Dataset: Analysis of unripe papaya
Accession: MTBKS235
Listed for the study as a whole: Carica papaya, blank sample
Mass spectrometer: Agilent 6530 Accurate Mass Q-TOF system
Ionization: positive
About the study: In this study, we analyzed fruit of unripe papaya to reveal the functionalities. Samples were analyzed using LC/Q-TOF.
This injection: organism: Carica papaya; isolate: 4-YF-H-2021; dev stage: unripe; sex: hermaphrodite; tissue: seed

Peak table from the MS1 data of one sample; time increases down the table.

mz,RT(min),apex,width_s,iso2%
130.129,28.01,1.5e3,5,-
194.116,28.06,1.7e3,8,-
228.193,28.08,1.7e3,32,-
223.986,28.10,1.4e3,20,-
588.309,28.12,1.4e3,5,-
59.051,28.19,1.2e3,7,-
59.050,28.20,1.5e3,3,-
223.988,28.21,1.3e3,2,-
111.009,28.24,1.7e3,40,-
112.006,28.26,1.7e3,19,-
59.050,28.41,1.2e3,7,-
496.335,28.49,1.8e3,6,-
112.006,28.50,1.4e3,8,-
240.129,28.50,1.2e3,11,-
642.355,28.56,2.9e3,9,-
258.277,28.57,2.2e3,6,-
228.193,28.59,2.0e3,30,-
129.126,28.59,1.8e3,9,-
286.154,28.61,1.3e3,7,-
69.070,28.61,4.1e3,6,-
227.191,28.61,1.5e3,5,-
301.129,28.63,1.4e3,4,-
217.177,28.63,3.9e3,6,-
112.006,28.70,1.4e3,9,-
415.207,28.71,1.9e3,5,-
59.050,28.73,1.3e3,6,-
111.009,28.74,1.4e3,13,-
455.294,28.78,1.3e3,6,-
128.022,28.80,1.2e3,2,-
112.007,28.81,1.4e3,3,-
107.069,28.83,1.3e3,17,-
228.195,28.85,1.4e3,2,-
223.986,28.86,1.6e3,22,-
353.265,28.86,2.4e3,6,-
143.000,28.86,1.3e3,8,-
111.009,28.88,1.7e3,4,-
553.272,28.88,1.2e3,5,-
532.343,28.89,3.7e3,5,-
537.298,28.90,2.4e3,5,-
189.109,28.91,1.4e3,2,-
